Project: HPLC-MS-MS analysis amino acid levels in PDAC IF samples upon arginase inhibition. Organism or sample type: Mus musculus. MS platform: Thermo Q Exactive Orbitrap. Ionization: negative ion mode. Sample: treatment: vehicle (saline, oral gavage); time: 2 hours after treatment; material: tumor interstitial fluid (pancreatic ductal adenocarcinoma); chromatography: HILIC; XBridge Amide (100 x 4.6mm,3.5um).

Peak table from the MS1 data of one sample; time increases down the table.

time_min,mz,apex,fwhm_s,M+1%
3.58,287.169,2.1e5,11,-
3.58,291.080,2.1e5,11,-
3.58,283.204,2.0e5,11,-
3.58,75.810,1.9e5,10,-
3.58,283.443,1.9e5,8,-
3.58,129.039,1.6e5,15,-
3.58,134.865,1.6e5,15,-
3.58,301.184,1.5e5,10,-
3.58,352.225,1.4e5,13,-
3.58,156.998,8.9e4,16,-
3.58,64.061,8.3e4,11,-
3.60,63.810,6.1e5,13,-
3.60,377.211,6.0e5,14,-
3.60,401.211,5.1e5,14,-
3.60,361.002,3.7e5,11,-
3.60,298.239,3.7e5,11,-
3.60,341.270,3.5e5,13,-
3.60,299.202,3.2e5,11,-
3.60,465.168,3.0e5,8,-
3.60,375.221,2.6e5,10,-
3.60,108.902,2.5e5,13,-
3.60,489.213,2.4e5,11,-
3.60,362.239,2.1e5,10,-
3.60,363.252,1.7e5,17,-
3.60,80.373,1.7e5,11,-
3.60,283.134,1.6e5,13,-
3.60,377.237,1.6e5,10,-
3.60,317.225,1.2e5,11,-
3.60,151.061,1.2e5,34,-
3.62,239.129,2.8e5,14,-
3.62,110.899,1.6e5,14,-
3.62,417.230,1.2e5,8,-
3.62,423.139,1.2e5,7,-
3.62,159.056,9.4e4,13,-
3.65,91.030,3.2e5,14,-
3.65,255.281,2.8e5,10,-
3.65,258.036,2.1e5,8,-
3.65,255.189,1.9e5,8,-
3.65,92.928,1.7e5,17,-
3.65,322.239,1.1e5,14,-
3.65,279.403,8.2e4,8,-
3.67,339.210,7.5e5,14,-
3.67,351.221,6.2e5,14,-
3.67,255.122,4.8e5,16,-
3.67,255.382,3.9e5,10,-
3.67,225.062,3.1e5,11,-
3.67,383.237,3.1e5,8,-
3.67,307.204,3.0e5,7,-
3.67,275.201,2.8e5,8,-
3.67,235.137,2.6e5,14,-
3.67,193.087,2.0e5,14,-
3.67,269.046,1.8e5,7,-
3.67,247.029,1.6e5,6,-
3.67,399.222,1.5e5,14,-
3.67,120.070,1.4e5,75,-
3.67,459.166,1.3e5,7,-
3.67,113.055,8.7e4,19,-
3.69,345.244,8.5e5,8,26
3.69,267.114,6.2e5,14,-
3.69,379.205,5.8e5,8,24
3.69,162.056,5.6e5,13,-
3.69,165.041,5.2e5,11,-
3.69,323.259,5.2e5,10,-
3.69,239.202,4.8e5,13,-
3.69,149.995,3.7e5,138,-
3.69,136.040,2.9e5,16,-
3.69,385.237,2.7e5,14,-
3.69,361.236,2.6e5,15,-
3.69,213.964,2.5e5,9,-
3.69,221.122,2.4e5,7,-
3.69,248.974,1.8e5,10,-
3.69,357.220,1.8e5,6,-
3.69,273.153,1.8e5,10,-
3.69,381.222,1.7e5,7,-
3.69,461.181,1.5e5,10,-
3.69,237.186,1.2e5,9,-
3.69,309.203,1.1e5,8,-
3.72,188.002,6.2e5,13,-
3.72,247.170,4.6e5,9,-
3.72,407.007,4.6e5,7,-
3.72,165.019,4.0e5,26,-
3.72,164.072,3.1e5,10,-
3.72,138.020,3.0e5,10,-
3.72,170.028,2.6e5,11,-
3.72,255.086,2.4e5,9,-
3.72,351.195,1.9e5,10,-
3.72,325.275,1.7e5,9,-
3.72,333.221,1.7e5,7,-
3.72,417.205,1.4e5,7,-
3.72,333.192,1.2e5,9,-
3.72,285.171,9.6e4,11,-
3.74,213.186,4.6e5,10,19
3.74,329.189,7.9e4,13,-
3.74,287.150,7.4e4,12,-
3.77,400.003,8.0e5,9,-
3.77,317.213,6.0e5,10,21
3.77,151.040,5.2e5,13,-
3.77,307.228,2.9e5,7,-
3.77,431.051,2.4e5,7,-
3.77,430.014,1.8e5,6,-
3.77,344.154,1.7e5,9,-
3.77,155.072,1.6e5,19,-
3.77,128.053,1.3e5,11,-
3.77,321.147,1.2e5,7,-
3.77,255.347,1.1e5,12,-
3.77,235.171,1.1e5,9,-
3.77,427.272,1.1e5,6,-
3.77,99.045,9.9e4,15,-
3.77,311.150,8.4e4,8,-
3.77,158.911,8.4e4,12,-
3.77,207.106,6.1e4,6,-
3.79,112.986,7.8e5,4,-
3.79,221.155,5.7e5,12,18
3.79,376.997,5.7e5,15,11
3.79,339.145,4.1e5,12,23
3.79,405.229,2.3e5,9,-
3.79,171.103,1.7e5,32,-
3.79,211.170,1.7e5,11,-
3.79,249.149,8.4e4,12,-
3.79,146.025,7.3e4,16,-
3.79,449.364,6.4e4,13,-
3.79,219.106,5.5e4,8,-
3.82,245.140,2.0e5,13,-
3.82,177.165,1.3e5,10,-
3.82,274.203,5.6e4,6,-
3.82,85.005,5.2e4,15,-
3.82,445.332,5.1e4,13,-
3.84,249.033,2.0e5,12,-
3.84,253.051,4.9e4,10,-
3.84,404.016,4.7e4,10,-
3.84,132.057,3.8e4,10,-
3.87,185.155,1.6e5,16,-
3.87,257.213,1.1e5,22,-
3.87,167.878,9.8e4,10,-
3.87,455.013,9.1e4,9,-
3.87,149.969,9.1e4,12,-
3.87,169.878,8.9e4,9,-
3.87,473.364,6.3e4,8,-
3.87,333.202,5.8e4,9,-
3.89,331.205,1.8e5,16,-
3.89,239.997,1.5e5,10,-
3.89,68.996,1.5e5,13,-
3.89,281.116,1.3e5,16,-
3.89,255.198,1.0e5,15,-
3.89,185.082,7.5e4,33,-
3.89,305.189,6.3e4,10,-
3.89,315.100,4.8e4,12,-
3.89,219.139,4.5e4,7,-
3.92,123.045,6.5e5,13,8
3.92,281.212,4.3e5,9,17
3.92,335.223,3.9e5,16,20
3.92,116.907,3.6e5,13,-
3.92,359.223,3.2e5,10,23
3.92,291.145,2.0e5,13,-
3.92,417.156,1.9e5,10,-
3.92,120.901,1.3e5,13,-
3.92,223.134,1.2e5,10,-
3.92,303.173,1.2e5,9,-
3.92,193.091,1.1e5,9,-
3.92,477.176,8.0e4,12,-
3.92,125.900,6.7e4,10,-
3.92,371.200,5.0e4,6,-
3.92,329.115,4.5e4,7,-
3.92,141.022,4.3e4,9,-
3.92,299.150,3.9e4,11,-
3.92,173.987,3.6e4,9,-
3.94,315.173,3.4e5,7,19
3.94,162.894,2.6e5,13,-
3.94,257.176,1.0e5,9,-
3.94,453.132,9.1e4,9,-
3.94,164.891,9.0e4,14,-
3.94,261.186,5.9e4,7,-
3.94,174.056,5.2e4,6,-
3.94,217.017,4.2e4,7,-
3.94,89.027,3.7e4,9,-
3.94,126.056,3.5e4,7,-
3.94,283.155,3.4e4,9,-
3.96,298.239,7.7e5,9,16
3.96,447.135,5.8e5,9,21
3.96,361.239,4.5e5,9,20
3.96,277.158,2.8e5,9,17
3.96,377.174,1.2e5,7,-
3.96,339.158,1.0e5,6,-
3.96,361.200,6.9e4,7,-
3.96,179.035,6.4e4,6,-
3.96,379.216,5.8e4,6,-
3.99,265.181,4.2e5,11,15
3.99,293.176,3.6e5,8,24
3.99,191.046,3.1e5,11,-
3.99,160.897,2.7e5,14,-
3.99,478.391,2.4e5,7,-
3.99,183.139,2.3e5,8,-
3.99,360.715,2.3e5,8,-
3.99,279.124,2.1e5,8,-
3.99,362.715,2.0e5,8,-
3.99,337.143,1.8e5,8,-
3.99,149.134,1.6e5,8,-
3.99,269.139,1.3e5,11,-
3.99,323.185,8.9e4,6,-
3.99,468.932,8.7e4,6,-
